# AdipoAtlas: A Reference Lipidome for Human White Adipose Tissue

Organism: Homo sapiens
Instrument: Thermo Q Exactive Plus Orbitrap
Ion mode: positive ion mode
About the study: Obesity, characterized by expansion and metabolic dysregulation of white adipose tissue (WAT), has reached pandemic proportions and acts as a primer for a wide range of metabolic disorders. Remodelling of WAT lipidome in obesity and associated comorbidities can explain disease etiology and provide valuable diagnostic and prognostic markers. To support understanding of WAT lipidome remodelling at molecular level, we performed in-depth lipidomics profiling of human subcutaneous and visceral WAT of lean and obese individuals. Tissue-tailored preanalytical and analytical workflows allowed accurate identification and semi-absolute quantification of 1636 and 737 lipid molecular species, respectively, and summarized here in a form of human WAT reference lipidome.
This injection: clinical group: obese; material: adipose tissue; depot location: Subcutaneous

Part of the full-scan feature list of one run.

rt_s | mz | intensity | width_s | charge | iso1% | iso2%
349 | 311.294 | 7.4e5 | 10 | - | - | -
349 | 214.084 | 8.9e5 | 10 | - | - | -
350 | 305.303 | 8.5e5 | 12 | - | - | -
350 | 579.892 | 5.7e5 | 22 | - | - | -
351 | 298.347 | 3.6e6 | 12 | 1 | 20 | -
351 | 223.096 | 5.4e5 | 141 | - | - | -
351 | 214.084 | 8.8e5 | 5 | - | - | -
351 | 497.343 | 6.4e5 | 13 | - | - | -
353 | 496.340 | 2.4e6 | 16 | - | - | -
353 | 466.337 | 1.4e6 | 9 | 1 | 28 | -
353 | 557.377 | 6.7e5 | 21 | - | - | -
355 | 214.084 | 9.0e5 | 4 | - | - | -
355 | 482.405 | 8.1e5 | 29 | - | - | -
355 | 535.364 | 5.2e5 | 20 | 2 | 58 | -
357 | 526.431 | 6.0e5 | 28 | - | - | -
358 | 214.095 | 9.8e5 | 91 | - | - | -
359 | 314.305 | 7.2e5 | 11 | 1 | 25 | -
359 | 336.287 | 6.2e5 | 12 | - | - | -
360 | 102.092 | 2.8e6 | 15 | - | - | -
360 | 422.311 | 1.7e6 | 9 | 1 | 20 | -
362 | 220.934 | 9.1e5 | 98 | 1 | 6 | -
362 | 214.084 | 1.0e6 | 11 | - | - | -
362 | 329.245 | 6.8e5 | 9 | - | - | -
363 | 289.252 | 1.4e6 | 9 | 1 | 20 | -
365 | 400.342 | 2.0e6 | 13 | 1 | 29 | -
365 | 228.232 | 1.1e6 | 10 | - | - | -
366 | 378.285 | 1.5e6 | 9 | - | - | -
366 | 404.364 | 1.4e6 | 12 | 1 | 13 | -
366 | 438.379 | 1.1e6 | 26 | 1 | 30 | -
367 | 146.980 | 4.2e6 | 31 | - | - | -
369 | 394.353 | 1.1e6 | 30 | - | - | -
369 | 556.442 | 5.2e5 | 10 | 1 | 35 | -
369 | 402.358 | 5.2e5 | 11 | - | - | -
370 | 530.403 | 2.0e6 | 13 | - | - | -
370 | 551.381 | 7.1e5 | 13 | - | - | -
371 | 214.085 | 9.1e5 | 9 | - | - | -
371 | 275.258 | 6.5e5 | 19 | 1 | 19 | -
372 | 372.347 | 2.4e6 | 11 | - | - | -
372 | 528.393 | 5.1e5 | 13 | - | - | -
373 | 373.350 | 6.0e5 | 11 | - | - | -
374 | 570.385 | 6.6e5 | 12 | - | - | -
374 | 273.221 | 8.7e5 | 13 | - | - | -
375 | 512.416 | 8.7e5 | 9 | - | - | -
375 | 350.326 | 1.4e6 | 48 | 1 | 21 | -
375 | 468.390 | 1.3e6 | 10 | 1 | 29 | -
375 | 159.011 | 6.4e5 | 148 | - | - | -
377 | 306.300 | 1.2e6 | 53 | 1 | 21 | -
377 | 289.274 | 1.6e6 | 54 | 1 | 21 | -
377 | 334.259 | 1.2e6 | 9 | 1 | 21 | -
378 | 518.322 | 1.4e6 | 14 | - | - | -
378 | 548.372 | 1.3e6 | 10 | 2 | 50 | -
378 | 333.300 | 6.6e5 | 48 | 1 | 22 | -
378 | 424.363 | 2.2e6 | 10 | 1 | 26 | -
378 | 214.084 | 1.1e6 | 3 | - | - | -
379 | 103.956 | 1.3e6 | 20 | - | - | -
379 | 353.285 | 7.0e5 | 10 | - | - | -
380 | 526.359 | 1.5e6 | 12 | 2 | 61 | -
380 | 330.300 | 4.1e6 | 10 | 1 | 21 | 3
381 | 352.282 | 2.7e6 | 10 | - | - | -
383 | 305.247 | 6.7e5 | 26 | 1 | 22 | -
383 | 426.358 | 2.6e6 | 13 | 1 | 28 | -
383 | 504.345 | 2.1e6 | 11 | 2 | 60 | -
383 | 528.374 | 5.5e5 | 7 | - | - | -
383 | 483.335 | 5.1e5 | 8 | - | - | -
384 | 380.337 | 3.2e6 | 9 | 1 | 23 | -
384 | 423.246 | 1.1e6 | 10 | 1 | 31 | -
384 | 363.310 | 9.5e5 | 9 | 1 | 23 | -
384 | 482.332 | 2.9e6 | 9 | 2 | 51 | -
384 | 303.232 | 5.6e5 | 11 | - | - | -
384 | 324.290 | 5.2e5 | 9 | 1 | 23 | -
384 | 271.206 | 5.1e5 | 19 | - | - | -
386 | 336.311 | 4.4e6 | 9 | 1 | 19 | -
386 | 460.821 | 1.3e6 | 10 | 1 | 9 | -
386 | 118.065 | 2.1e6 | 23 | - | - | -
386 | 336.326 | 1.1e6 | 9 | 1 | 26 | -
387 | 460.319 | 2.7e6 | 9 | 1 | 15 | -
387 | 319.284 | 2.6e6 | 9 | - | - | -
387 | 379.238 | 9.8e5 | 9 | 1 | 27 | -
387 | 506.361 | 7.8e5 | 9 | 2 | 61 | -
387 | 484.850 | 7.3e5 | 9 | 2 | 32 | -
387 | 376.318 | 6.2e5 | 9 | 1 | 18 | -
388 | 325.235 | 6.3e5 | 9 | - | - | -
389 | 292.284 | 3.1e6 | 9 | 1 | 17 | -
389 | 102.092 | 2.8e6 | 30 | - | - | -
389 | 438.306 | 1.7e6 | 10 | 2 | 49 | -
389 | 858.578 | 7.5e5 | 10 | 1 | 63 | 22
390 | 484.348 | 1.2e6 | 10 | - | - | -
390 | 416.293 | 6.5e5 | 10 | - | - | -
391 | 146.980 | 4.1e6 | 6 | - | - | -
392 | 462.335 | 1.5e6 | 10 | 2 | 51 | -
392 | 814.552 | 1.2e6 | 10 | 1 | 46 | 16
392 | 770.525 | 1.1e6 | 10 | 1 | 49 | -
392 | 439.303 | 6.3e5 | 9 | 1 | 29 | -
394 | 440.322 | 1.7e6 | 10 | 2 | 47 | -
394 | 551.381 | 4.7e6 | 12 | 1 | 30 | 5
394 | 528.393 | 2.5e6 | 13 | - | - | -
394 | 358.295 | 9.0e5 | 9 | 1 | 22 | -
394 | 105.111 | 6.9e5 | 18 | - | - | -
394 | 567.355 | 6.1e5 | 11 | 1 | 30 | -
395 | 327.253 | 5.0e5 | 9 | 1 | 23 | -
